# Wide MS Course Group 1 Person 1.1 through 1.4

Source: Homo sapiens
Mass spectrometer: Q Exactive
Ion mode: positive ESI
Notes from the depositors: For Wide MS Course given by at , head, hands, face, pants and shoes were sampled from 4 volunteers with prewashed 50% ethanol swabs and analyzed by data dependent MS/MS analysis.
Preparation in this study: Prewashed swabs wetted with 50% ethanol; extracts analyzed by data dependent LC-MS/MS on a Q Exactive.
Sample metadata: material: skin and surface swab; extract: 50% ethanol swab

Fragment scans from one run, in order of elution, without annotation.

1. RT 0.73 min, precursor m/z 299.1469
299.145 999
181.052 79
167.072 57
151.040 46
169.051 38
187.030 29
81.071 26
109.066 26
116.072 26
187.109 24

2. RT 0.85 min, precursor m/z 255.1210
255.120 999
215.060 164
187.007 134
89.061 124
84.961 116
81.071 115
99.045 112
232.931 99
109.066 94
95.050 92

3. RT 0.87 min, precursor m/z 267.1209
267.120 999
209.079 190
243.970 108
244.890 78
136.063 64
99.045 60
125.061 53
167.071 36
95.050 36
123.045 34

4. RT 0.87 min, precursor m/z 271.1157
271.115 999
99.045 160
95.051 150
84.961 147
201.046 145
239.092 137
215.059 129
192.913 77
227.178 70
109.066 67

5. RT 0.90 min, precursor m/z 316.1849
149.060 999
200.103 544
203.023 536
150.063 297
116.072 252
86.098 249
201.126 245
221.037 244
105.035 200
182.094 155

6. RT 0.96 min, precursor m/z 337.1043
206.092 999
215.036 301
125.098 133
216.048 130
267.074 77
143.108 59
107.086 56
198.036 53
207.097 53
255.070 50

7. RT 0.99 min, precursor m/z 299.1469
299.151 999
281.140 95
171.085 93
217.078 82
241.109 53
180.093 51
125.097 48
175.029 42
139.040 38
107.087 30

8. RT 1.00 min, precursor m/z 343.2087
183.102 999
163.078 226
181.052 205
203.026 195
105.035 156
217.075 108
184.106 104
221.036 98
125.098 97
327.114 95

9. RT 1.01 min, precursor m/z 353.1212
353.120 999
125.097 40
199.067 39
120.082 38
217.078 37
143.108 29
111.937 23

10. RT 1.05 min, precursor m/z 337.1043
337.103 999
192.076 339
206.095 161
120.082 72
268.234 47
315.821 40
199.064 39
114.099 39
118.890 37
146.096 35

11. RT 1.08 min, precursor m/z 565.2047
188.070 999
205.097 337
146.060 191
189.074 128
206.103 59

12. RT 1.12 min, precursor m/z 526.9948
274.992 999
148.991 742
164.985 503
275.994 137
132.996 92
276.988 75
149.995 40

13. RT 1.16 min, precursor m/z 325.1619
325.162 999
307.157 75
194.095 30
307.123 21
85.029 19
124.088 16
89.061 16
109.987 14
122.943 14

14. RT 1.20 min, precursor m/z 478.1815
159.076 999
176.103 949
303.091 271
113.072 179
151.041 113
160.081 50
114.056 44
139.040 41
123.045 40

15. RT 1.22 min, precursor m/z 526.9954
274.991 999
148.991 783
164.988 595
275.997 88
132.997 54
477.845 45
200.855 42
276.993 42

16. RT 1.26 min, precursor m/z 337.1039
184.172 999
229.021 357
181.086 246
295.067 198
280.971 160
128.854 143

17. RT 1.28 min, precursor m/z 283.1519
283.156 999
239.153 54
225.113 49
89.061 38
265.145 37
133.088 33
99.046 33
215.061 26
225.076 16
81.071 15

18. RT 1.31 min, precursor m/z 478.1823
159.076 999
176.103 828
113.072 133
303.091 65
115.088 57
160.081 55
151.041 46

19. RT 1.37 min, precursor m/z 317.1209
317.120 999
216.123 304
300.191 78
217.126 66
159.066 63
159.078 58
176.094 56
200.106 55
86.097 51
116.072 37

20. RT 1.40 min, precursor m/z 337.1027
184.172 999
120.082 483
229.021 239
84.082 183
136.076 179
297.068 173
93.071 167
129.103 147
255.060 144
123.045 127

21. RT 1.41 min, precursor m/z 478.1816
159.076 999
176.103 656
113.073 107
160.080 64
115.088 50

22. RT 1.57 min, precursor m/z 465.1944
465.194 999
317.120 109
155.072 45
179.073 23
267.125 20
133.051 18
123.045 10
449.184 9
97.030 8
234.125 8

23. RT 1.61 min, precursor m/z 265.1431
265.147 999
175.075 947
135.080 806
203.106 717
247.133 645
161.096 584
187.112 547
119.086 544
201.127 543
165.091 515

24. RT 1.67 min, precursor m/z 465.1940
465.194 999
317.121 66
139.041 33
155.072 9
123.045 9
234.127 9
137.061 8
363.170 8
181.053 8
318.129 7

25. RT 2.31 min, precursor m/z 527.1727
527.173 999
317.084 338
233.082 54
318.087 45
283.156 40
267.161 37
137.061 30
395.137 20
317.050 20
229.071 19

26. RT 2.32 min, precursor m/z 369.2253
369.231 999
351.214 78
351.179 59
235.093 55
123.045 44
250.081 41
99.045 38
109.066 35
95.050 33
167.071 33

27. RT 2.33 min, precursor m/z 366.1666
234.123 999
235.127 176
150.066 54

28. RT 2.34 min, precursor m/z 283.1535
283.152 999
265.142 203
196.073 143
99.044 139
168.078 113
211.099 104
95.050 94
109.065 89
161.060 86
247.137 82

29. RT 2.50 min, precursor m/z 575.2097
575.209 999
181.052 80
235.058 55
531.159 31
219.104 30
123.045 29
547.150 27
137.061 14
151.040 12
139.041 12

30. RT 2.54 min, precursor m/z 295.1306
211.079 999
237.096 849
279.144 575
277.128 512
253.091 459
151.041 372
235.080 275
209.121 270
225.095 240
199.079 201

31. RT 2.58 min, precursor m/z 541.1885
181.049 999
219.101 252
182.053 119
220.105 72
289.107 55
209.081 45
199.060 43

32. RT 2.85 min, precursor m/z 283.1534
99.044 999
283.152 758
183.101 363
165.091 275
125.060 190
97.065 189
207.101 162
123.081 144
137.096 139
265.143 137

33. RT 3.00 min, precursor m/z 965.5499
965.549 999
181.052 11

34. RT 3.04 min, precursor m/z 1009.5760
1009.575 999
181.050 7

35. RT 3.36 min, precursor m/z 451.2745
451.271 999
433.261 63
245.138 59
125.096 54
251.125 52
335.187 47
393.227 45
95.086 45
137.060 42
227.127 40

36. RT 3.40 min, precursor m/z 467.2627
467.261 999
449.252 148
351.178 147
125.096 131
89.060 112
99.044 111
409.218 94
165.090 94
109.065 91
123.082 87

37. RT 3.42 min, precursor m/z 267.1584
267.157 999
99.044 786
123.081 755
249.148 714
107.086 642
81.070 614
135.080 609
109.065 601
209.117 552
95.086 544

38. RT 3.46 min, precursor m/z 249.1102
249.114 999
107.049 101
133.101 99
99.044 88
123.081 85
93.070 83
85.065 79
109.065 70
105.070 65
107.086 65

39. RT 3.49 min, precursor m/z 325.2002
123.081 999
183.102 952
99.044 873
107.086 780
125.096 775
109.065 679
95.086 673
267.159 663
83.050 655
127.112 627

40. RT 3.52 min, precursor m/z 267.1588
267.162 999
99.044 801
121.101 665
95.086 635
181.122 630
249.148 626
107.087 620
93.070 606
97.065 541
123.080 536

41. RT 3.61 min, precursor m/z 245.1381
125.096 999
189.112 793
97.102 706
245.142 691
124.087 462
107.086 249
83.086 209
171.102 163
109.102 145
93.070 145

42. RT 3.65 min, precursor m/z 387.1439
387.150 999
167.070 736
143.070 620
125.096 605
137.060 515
337.106 448
97.102 428
107.086 360
189.114 324
147.117 316

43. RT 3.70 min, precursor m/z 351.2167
351.214 999
99.044 349
333.205 297
183.102 277
293.175 219
125.096 209
209.117 207
107.086 196
95.086 187
123.080 180

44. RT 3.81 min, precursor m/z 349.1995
349.198 999
99.044 125
125.096 121
95.086 104
107.086 98
173.119 96
333.205 95
175.073 83
109.101 80
121.103 79

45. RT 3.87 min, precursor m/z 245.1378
125.096 999
189.112 974
97.102 830
124.087 445
83.086 239
107.087 224
171.102 184
135.081 129
109.103 128
126.100 126

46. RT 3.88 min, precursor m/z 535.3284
535.329 999
137.060 107
89.060 104
125.096 92
133.086 91
419.242 86
107.086 76
245.138 64
477.286 62
227.126 59

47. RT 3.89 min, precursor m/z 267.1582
267.156 999
99.044 160
107.086 157
209.117 153
93.071 146
81.070 145
249.148 131
95.086 126
109.065 123
123.081 120

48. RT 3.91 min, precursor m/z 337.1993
337.198 999
107.086 125
95.086 115
99.044 101
93.070 96
109.065 94
125.096 91
123.081 88
133.103 88
81.070 85

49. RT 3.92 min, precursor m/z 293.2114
293.215 999
107.086 995
275.205 968
95.086 938
93.070 846
119.086 810
81.070 787
123.081 780
99.044 735
149.096 735

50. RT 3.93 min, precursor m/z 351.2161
351.214 999
107.086 164
99.046 152
109.065 136
149.096 124
333.211 121
123.081 115
81.070 113
95.087 112
93.071 111

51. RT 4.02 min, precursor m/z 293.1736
293.177 999
107.086 691
123.081 674
95.086 655
99.081 626
93.070 608
99.044 604
133.101 504
147.117 493
275.205 480

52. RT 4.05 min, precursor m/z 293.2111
107.086 999
95.086 883
99.081 857
123.081 837
93.070 833
99.044 774
149.098 725
151.112 706
121.103 681
119.086 661

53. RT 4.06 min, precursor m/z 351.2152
351.214 999
107.086 149
95.086 141
99.045 126
81.070 110
109.102 107
125.098 103
123.080 102
289.073 95
93.070 94

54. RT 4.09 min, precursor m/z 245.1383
245.142 999
125.096 879
189.112 749
97.102 698
124.087 538
107.086 211
83.086 201
227.127 186
171.101 153
121.101 147

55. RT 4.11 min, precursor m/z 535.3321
535.328 999
89.060 108
125.096 95
137.060 68
335.181 66
95.086 64
81.071 63
107.086 59
419.243 57
149.096 56

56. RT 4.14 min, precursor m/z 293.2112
151.112 999
95.050 820
107.086 702
99.081 542
95.087 524
275.205 511
93.071 479
127.112 477
123.081 475
81.070 453

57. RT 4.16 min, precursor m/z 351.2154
351.214 999
95.086 51
107.087 50
109.102 47
125.096 47
99.044 41
93.071 41
123.080 37
81.070 36
333.211 35

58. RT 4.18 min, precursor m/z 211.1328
81.034 999
193.122 937
149.060 853
83.086 582
95.050 557
211.136 523
105.034 509
81.070 429
83.050 418
133.101 408

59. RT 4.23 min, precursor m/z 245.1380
125.096 999
189.112 880
97.102 862
124.087 824
245.142 776
107.086 271
83.086 239
171.102 160
81.070 139
189.094 138

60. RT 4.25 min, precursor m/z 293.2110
275.200 999
149.096 433
151.112 416
95.050 381
107.086 359
95.086 345
147.117 333
277.148 325
93.070 320
133.101 315

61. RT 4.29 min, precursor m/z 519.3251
125.098 999
107.086 940
95.086 771
184.073 754
99.044 649
83.086 637
123.080 633
109.101 622
111.080 569
93.070 553

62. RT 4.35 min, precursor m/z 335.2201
335.225 999
107.086 64
95.086 61
125.096 58
93.070 54
81.070 53
133.101 53
127.076 52
109.101 48
317.215 48

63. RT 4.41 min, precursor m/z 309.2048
99.044 999
291.194 945
205.122 600
95.086 596
107.086 579
93.070 551
309.209 533
81.070 500
125.096 492
223.132 482

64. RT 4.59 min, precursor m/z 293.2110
275.200 999
107.086 912
125.096 819
151.112 732
95.086 691
81.070 648
149.096 617
121.101 610
95.049 590
93.070 567

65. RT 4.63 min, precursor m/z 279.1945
95.086 999
81.070 863
125.060 801
109.101 617
127.112 616
107.086 590
93.070 549
121.101 544
135.117 534
109.065 522

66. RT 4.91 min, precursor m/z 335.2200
335.219 999
107.086 62
95.086 58
81.071 54
93.071 51
121.101 50
151.112 43
125.096 43
123.081 38
294.248 38

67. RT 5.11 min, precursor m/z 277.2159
93.070 999
95.086 779
135.117 774
107.086 660
121.101 640
81.070 615
79.055 468
109.101 450
133.101 382
149.132 375

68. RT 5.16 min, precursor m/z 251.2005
95.086 999
99.081 825
81.070 723
135.117 702
251.204 637
109.101 568
93.070 496
107.086 467
121.101 365
133.101 330

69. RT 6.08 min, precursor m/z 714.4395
589.428 999
590.431 376
633.454 158
634.458 131
89.060 65
591.434 50

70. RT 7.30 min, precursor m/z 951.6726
951.674 999
117.092 17
885.075 16
89.061 14
255.234 14
283.266 13
133.087 11
623.822 9
81.071 9
87.093 8

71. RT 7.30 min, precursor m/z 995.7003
995.699 999
89.061 17
115.077 15
283.268 13
813.245 13
655.109 12
658.906 12
323.398 12
131.044 12
117.092 11

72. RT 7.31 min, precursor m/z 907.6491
907.649 999
840.537 14
133.086 11
283.265 10
89.060 9
109.944 8
855.825 8
468.686 8
699.533 7
260.887 7

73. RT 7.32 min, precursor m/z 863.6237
863.623 999
89.061 35
133.087 12
283.265 10
95.087 9
115.076 7
524.033 7
329.955 6
117.092 6
216.894 6

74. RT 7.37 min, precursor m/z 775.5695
775.570 999
89.060 58
133.087 16
309.283 13
269.251 12
121.102 11
742.275 11
95.087 10
570.075 9
451.886 9

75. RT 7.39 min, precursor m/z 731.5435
731.544 999
89.060 68
309.284 32
133.087 20
117.092 18
87.045 17
269.250 16
81.071 13
231.900 11
115.077 11

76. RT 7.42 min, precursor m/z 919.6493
919.646 999
283.264 91
89.061 28
281.250 26
284.269 18
115.076 18
81.071 18
133.087 15
573.710 14

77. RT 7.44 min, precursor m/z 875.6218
875.620 999
283.267 66
89.061 52
81.071 49
83.087 19
115.077 19
604.537 17
95.086 16
87.045 16
603.544 15

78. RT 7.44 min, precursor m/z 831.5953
831.595 999
117.092 36
283.266 35
89.061 35
173.155 23
281.251 15
87.045 11
175.135 11
751.507 11
116.004 8

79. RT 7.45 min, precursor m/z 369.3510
147.117 999
161.132 907
109.102 684
135.117 671
95.086 663
81.070 473
85.077 398
175.151 365
121.101 298
133.103 296

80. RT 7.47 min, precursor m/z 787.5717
787.568 999
89.061 44
283.267 22
133.087 20
117.092 20
87.045 16
175.135 15
708.015 13
416.967 12
373.956 12

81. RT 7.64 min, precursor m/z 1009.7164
1009.715 999
89.061 10
333.918 8
712.728 8
522.580 7
133.087 6
187.811 6
176.073 6

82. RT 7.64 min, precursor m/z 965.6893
965.689 999
89.061 11
117.092 8
785.660 7
381.363 7
133.087 6
607.338 6
108.865 6
435.179 6
348.686 5

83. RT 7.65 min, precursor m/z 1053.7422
1053.741 999
871.820 15
603.535 14
771.321 13
355.076 13
239.097 13
121.870 13
216.074 12
359.033 12
422.709 11

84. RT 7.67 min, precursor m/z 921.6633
921.663 999
89.061 22
241.220 5
403.707 5
133.087 5

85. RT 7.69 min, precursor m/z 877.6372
877.637 999
241.220 21
89.061 18
133.087 7

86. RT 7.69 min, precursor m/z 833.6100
833.610 999
89.060 41
241.219 10
133.087 9
87.045 8
117.092 8
503.348 6
763.492 6
229.820 6
678.639 6

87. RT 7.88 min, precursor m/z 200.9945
131.974 999
149.985 464
132.971 460
159.969 392
177.980 377
128.951 372
115.980 352
146.961 229
150.982 229
111.969 188

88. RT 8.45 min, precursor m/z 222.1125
155.975 999
200.972 919
177.956 644
222.116 559
156.983 387
119.049 319
178.125 254
174.993 190
113.965 179
137.966 175

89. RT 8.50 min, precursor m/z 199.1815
128.951 999
146.961 689
158.963 365
135.945 352
194.943 336
199.180 336
155.975 326
140.049 312
177.956 243
153.956 243

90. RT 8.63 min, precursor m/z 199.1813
128.951 999
146.961 640
158.963 412
140.047 338
135.945 328
199.180 323
194.943 260
155.975 257
153.956 251
100.077 238

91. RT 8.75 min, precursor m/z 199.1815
128.951 999
146.961 667
158.963 389
199.180 342
135.945 334
100.077 254
140.047 249
194.944 245
153.958 243
177.956 228

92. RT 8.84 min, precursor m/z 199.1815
128.951 999
146.961 724
135.945 413
158.964 378
199.181 347
140.047 300
100.077 283
153.956 259
155.977 252
194.944 241

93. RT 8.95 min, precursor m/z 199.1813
128.951 999
146.961 622
199.180 387
158.963 374
194.946 305
135.945 303
140.047 255
100.076 245
153.958 199
177.956 195
